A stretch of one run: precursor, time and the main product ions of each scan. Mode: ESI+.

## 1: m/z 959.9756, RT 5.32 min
354.8934: 44 / 363.0151: 129 / 423.0652: 133 / 429.2068: 262 / 543.2695: 188 / 552.5035: 140 / 552.9654: 136 / 630.9330: 107 / 680.3166: 206 / 683.8177: 85 / 761.0774: 92 / 778.5153: 85 / 845.9116: 166 / 897.0924: 63 / 899.0412: 129 / 902.0266: 96 / 917.1301: 177 / 921.0464: 96 / 936.9905: 52 / 950.5338: 70 / 958.0036: 442 / 959.9627: 999

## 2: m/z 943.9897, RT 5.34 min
429.8097: 711 / 470.7737: 999 / 664.1251: 423 / 684.8374: 596 / 765.0247: 999 / 768.8120: 730 / 783.8978: 500 / 786.4824: 826 / 824.9581: 519 / 923.9265: 404 / 929.2454: 307 / 939.2035: 500 / 940.3297: 769

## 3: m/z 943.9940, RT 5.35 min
236.1944: 79 / 402.6912: 54 / 638.7175: 49 / 660.8856: 119 / 662.8439: 68 / 943.9862: 999

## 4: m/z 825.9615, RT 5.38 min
117.9986: 90 / 155.9776: 114 / 230.9295: 194 / 286.1496: 253 / 315.8846: 128 / 335.9058: 142 / 337.9034: 83 / 353.7799: 114 / 394.7430: 125 / 451.9034: 90 / 469.9013: 149 / 471.1809: 118 / 482.5535: 45 / 482.8258: 55 / 492.8957: 104 / 565.9548: 114 / 575.9988: 94 / 584.9263: 146 / 641.4106: 128 / 693.9551: 90 / 695.9339: 191 / 696.6442: 97 / 742.1738: 76 / 781.4619: 125 / 822.0424: 125 / 825.9605: 999

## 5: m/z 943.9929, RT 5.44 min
209.1344: 40 / 216.9300: 60 / 523.4735: 38 / 529.7565: 56 / 565.6230: 36 / 573.8644: 25 / 652.3542: 15 / 663.3658: 44 / 831.2701: 40 / 885.4799: 31 / 922.0156: 36 / 943.9891: 999

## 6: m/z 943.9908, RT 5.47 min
157.0838: 722 / 231.0908: 891 / 321.2270: 323 / 339.1636: 646 / 373.1784: 553 / 391.9500: 461 / 440.6902: 569 / 554.0247: 338 / 560.7661: 507 / 656.3630: 569 / 665.3607: 415 / 676.6737: 738 / 864.0789: 800 / 877.9781: 999 / 884.4440: 631

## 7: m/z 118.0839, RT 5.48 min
118.0495: 200 / 118.0849: 999

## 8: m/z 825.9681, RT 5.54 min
227.1698: 150 / 229.9168: 109 / 243.9002: 90 / 245.8848: 41 / 263.9091: 187 / 264.8846: 142 / 317.8990: 198 / 339.1780: 120 / 355.9011: 213 / 411.9382: 180 / 431.1247: 161 / 437.1762: 109 / 449.9048: 127 / 452.9424: 176 / 454.2510: 120 / 469.9144: 153 / 498.0558: 60 / 539.2213: 112 / 546.9633: 82 / 579.9462: 97 / 581.9397: 168 / 660.8452: 131 / 673.9219: 94 / 693.8340: 101 / 693.8633: 90 / 693.9611: 161 / 711.0432: 127 / 741.1138: 79 / 776.9987: 123 / 782.9352: 131 / 822.0444: 150 / 823.0523: 105 / 825.9758: 999

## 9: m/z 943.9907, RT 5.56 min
173.0901: 111 / 198.9842: 87 / 264.0994: 81 / 344.8584: 52 / 430.0900: 161 / 524.4886: 95 / 545.0117: 58 / 582.6403: 91 / 598.9767: 66 / 689.1194: 48 / 835.0671: 107 / 850.7708: 32 / 856.7874: 46 / 883.1822: 52 / 888.9297: 48 / 941.5994: 83 / 943.9940: 999

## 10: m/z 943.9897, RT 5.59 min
226.1123: 188 / 260.1340: 178 / 276.0661: 156 / 283.0110: 90 / 321.2108: 77 / 404.0448: 117 / 435.1821: 111 / 439.2243: 77 / 453.2592: 109 / 532.7448: 40 / 543.2359: 130 / 551.2509: 159 / 590.9434: 122 / 624.2646: 61 / 804.9841: 117 / 849.9062: 87 / 943.9899: 999

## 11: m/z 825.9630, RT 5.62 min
152.9768: 110 / 201.1333: 177 / 227.1080: 83 / 274.9602: 155 / 286.1482: 108 / 305.0207: 138 / 329.9716: 132 / 355.9125: 88 / 426.7914: 105 / 444.1031: 102 / 449.9441: 127 / 452.0172: 91 / 469.9114: 99 / 474.8886: 66 / 515.2510: 108 / 581.7809: 69 / 583.9098: 36 / 597.0392: 69 / 634.9646: 110 / 644.0177: 97 / 652.7585: 127 / 693.9441: 102 / 696.9591: 41 / 697.9984: 132 / 730.9461: 94 / 766.1558: 99 / 767.4968: 121 / 797.3115: 41 / 805.3820: 75 / 823.0246: 155 / 823.4108: 163 / 823.9629: 66 / 825.9667: 999

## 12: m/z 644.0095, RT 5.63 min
179.0719: 277 / 189.0435: 188 / 222.8798: 203 / 256.0868: 181 / 297.0478: 96 / 314.1327: 225 / 327.2444: 74 / 337.1105: 140 / 337.2030: 133 / 349.2307: 77 / 372.1559: 129 / 390.9641: 144 / 436.9155: 85 / 485.0843: 225 / 531.0448: 92 / 597.0520: 251 / 600.9706: 151 / 607.0323: 192 / 615.9459: 140 / 622.9559: 162 / 641.1981: 92 / 644.0105: 999

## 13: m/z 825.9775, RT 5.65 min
176.0394: 165 / 245.8935: 45 / 247.0690: 82 / 263.9022: 398 / 263.9677: 58 / 295.1482: 106 / 333.8990: 89 / 339.8767: 127 / 357.9063: 168 / 361.1418: 155 / 427.9134: 65 / 453.2416: 72 / 516.2258: 137 / 521.2480: 127 / 523.3209: 82 / 541.2427: 196 / 581.9124: 89 / 691.0070: 86 / 693.9537: 89 / 695.9590: 144 / 699.3483: 141 / 704.9846: 127 / 710.0713: 100 / 711.8104: 106 / 767.4893: 62 / 823.4659: 117 / 825.9786: 999

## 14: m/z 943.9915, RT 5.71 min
300.9583: 120 / 371.2184: 183 / 406.0284: 54 / 417.0336: 126 / 706.0930: 79 / 726.3682: 104 / 768.4739: 95 / 822.6502: 69 / 881.1132: 76 / 932.0308: 88 / 944.0009: 999

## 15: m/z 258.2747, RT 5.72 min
85.0615: 133 / 101.0616: 119 / 115.9764: 62 / 139.0004: 157 / 258.2754: 999

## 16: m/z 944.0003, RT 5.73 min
352.8546: 56 / 390.1614: 106 / 424.1811: 131 / 541.7719: 113 / 583.2220: 145 / 644.9837: 138 / 723.1920: 117 / 755.0667: 99 / 836.9942: 99 / 841.9267: 113 / 900.9760: 92 / 943.9977: 999

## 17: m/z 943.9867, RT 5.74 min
94.9572: 55 / 176.0285: 120 / 336.4057: 29 / 337.4130: 38 / 357.1490: 64 / 422.9911: 82 / 439.1261: 68 / 523.1613: 82 / 527.0110: 70 / 581.0361: 82 / 615.2645: 64 / 684.1284: 57 / 781.4533: 111 / 885.0447: 32 / 921.9998: 30 / 927.3233: 38 / 942.3405: 70 / 943.9883: 999

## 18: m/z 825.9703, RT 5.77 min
241.1833: 151 / 253.9424: 163 / 254.1013: 147 / 264.8945: 191 / 266.8835: 263 / 319.0008: 183 / 337.9027: 553 / 339.2226: 111 / 469.9357: 72 / 511.9186: 199 / 543.8969: 48 / 707.2689: 207 / 708.4182: 139 / 749.0167: 163 / 789.9647: 171 / 825.9662: 999

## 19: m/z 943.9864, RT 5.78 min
291.1478: 103 / 297.2308: 50 / 411.1644: 117 / 471.1167: 115 / 507.1387: 115 / 541.2742: 122 / 578.9995: 120 / 644.2994: 108 / 644.7440: 55 / 664.8370: 69 / 740.3932: 84 / 779.3379: 81 / 795.2125: 117 / 809.0148: 93 / 826.9280: 98 / 840.3542: 84 / 865.0772: 74 / 877.3179: 53 / 881.4122: 100 / 941.0361: 62 / 943.9941: 999

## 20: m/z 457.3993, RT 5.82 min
124.1171: 125 / 185.0150: 120 / 229.1143: 193 / 244.9657: 63 / 313.1927: 166 / 337.2028: 123 / 353.2237: 113 / 380.3236: 68 / 398.3388: 125 / 399.2461: 108 / 414.0152: 85 / 454.9324: 45 / 457.3989: 999

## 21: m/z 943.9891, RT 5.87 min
260.9223: 164 / 280.9299: 118 / 602.1593: 122 / 645.0038: 127 / 740.4666: 49 / 805.0269: 130 / 826.4415: 71 / 864.0488: 93 / 880.9878: 83 / 905.0967: 51 / 943.9908: 999

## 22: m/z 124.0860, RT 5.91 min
124.0327: 52 / 124.0502: 199 / 124.0862: 999

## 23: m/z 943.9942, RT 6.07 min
243.0228: 115 / 264.0923: 76 / 291.0088: 109 / 323.2253: 106 / 359.2223: 238 / 362.8142: 92 / 428.7204: 187 / 621.0043: 179 / 636.2897: 78 / 638.9644: 70 / 644.0251: 48 / 648.6689: 48 / 787.6497: 120 / 859.6890: 48 / 879.3258: 64 / 944.0081: 999

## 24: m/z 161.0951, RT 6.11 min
160.0864: 128 / 160.1915: 84 / 160.9859: 66 / 161.0934: 999

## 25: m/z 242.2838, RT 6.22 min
109.0971: 74 / 112.1497: 29 / 177.9746: 21 / 242.2800: 999

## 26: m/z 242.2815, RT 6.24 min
235.9866: 163 / 242.2831: 999

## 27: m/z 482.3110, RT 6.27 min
156.9856: 80 / 222.9041: 92 / 283.2629: 999 / 284.2641: 353 / 285.1275: 101 / 325.1420: 82 / 366.8795: 110 / 398.8751: 105 / 402.3597: 257 / 406.2580: 115 / 416.2662: 46 / 425.0821: 101 / 443.0020: 78 / 457.0947: 66 / 482.3165: 502

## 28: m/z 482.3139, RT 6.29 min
133.9724: 102 / 173.1258: 46 / 283.2244: 60 / 283.2626: 999 / 284.2639: 240 / 336.8958: 83 / 402.3508: 156 / 403.3354: 131 / 430.9677: 42 / 482.3146: 515

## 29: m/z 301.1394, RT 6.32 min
123.1198: 71 / 199.1658: 19 / 232.0827: 97 / 242.1340: 40 / 243.2183: 66 / 258.2493: 62 / 276.8494: 93 / 297.0399: 48 / 299.1595: 40 / 301.1361: 999

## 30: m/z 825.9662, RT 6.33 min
115.0686: 191 / 151.1452: 97 / 176.0433: 174 / 191.0760: 125 / 198.9675: 132 / 229.9205: 122 / 246.0757: 233 / 272.1568: 143 / 279.1878: 219 / 301.2058: 104 / 301.9333: 70 / 327.1573: 226 / 331.1721: 87 / 331.9804: 143 / 370.8260: 167 / 387.2244: 115 / 389.0141: 202 / 408.2847: 104 / 410.0294: 118 / 446.9828: 171 / 469.8971: 97 / 504.1905: 143 / 518.9028: 125 / 563.9246: 111 / 581.9384: 115 / 626.7284: 80 / 644.0004: 212 / 677.9879: 80 / 693.9316: 178 / 695.9528: 122 / 696.9482: 122 / 711.9442: 97 / 748.4010: 90 / 767.3844: 129 / 767.4598: 73 / 825.9603: 999

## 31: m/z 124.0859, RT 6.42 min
123.0508: 134 / 123.0921: 39 / 124.0359: 136 / 124.0601: 92 / 124.0852: 999

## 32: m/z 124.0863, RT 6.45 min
115.9544: 136 / 124.0867: 999

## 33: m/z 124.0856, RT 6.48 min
113.9601: 91 / 124.0848: 999

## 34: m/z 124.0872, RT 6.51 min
123.0953: 185 / 123.2972: 42 / 124.0873: 999

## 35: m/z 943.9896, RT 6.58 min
198.9806: 241 / 281.0567: 204 / 396.9114: 171 / 413.3249: 216 / 520.8878: 158 / 533.0422: 150 / 616.8666: 146 / 650.9660: 96 / 690.9937: 154 / 708.9119: 150 / 732.4630: 87 / 755.0421: 83 / 792.9332: 133 / 885.4839: 117 / 905.0042: 121 / 940.4749: 196 / 941.3549: 54 / 943.9877: 999

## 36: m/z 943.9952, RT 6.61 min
184.9209: 172 / 282.8336: 148 / 360.7978: 197 / 371.1369: 137 / 491.9976: 95 / 541.2131: 84 / 560.4667: 91 / 716.7151: 95 / 735.8212: 74 / 739.4736: 81 / 754.2448: 81 / 807.4453: 123 / 838.9963: 113 / 868.4437: 144 / 941.2369: 204 / 943.9880: 999

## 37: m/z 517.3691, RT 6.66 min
199.0150: 78 / 339.2182: 152 / 456.9796: 76 / 515.3442: 88 / 517.3681: 999

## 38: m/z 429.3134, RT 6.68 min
310.2762: 96 / 369.2762: 100 / 411.3177: 111 / 413.3742: 35 / 427.3629: 77 / 429.3175: 999

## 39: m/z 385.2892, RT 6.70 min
146.9979: 764 / 213.1358: 564 / 253.1118: 846 / 283.2607: 999 / 324.3265: 482 / 345.2154: 623 / 383.2420: 764

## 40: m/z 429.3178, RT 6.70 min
120.0669: 999 / 139.1105: 721 / 172.0418: 888 / 282.9835: 573 / 327.1331: 962 / 371.1632: 259

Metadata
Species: Staphylococcus aureus
Acquired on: maXis
Material: bacterial isolate extract
Clinical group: atopic dermatitis
Extract: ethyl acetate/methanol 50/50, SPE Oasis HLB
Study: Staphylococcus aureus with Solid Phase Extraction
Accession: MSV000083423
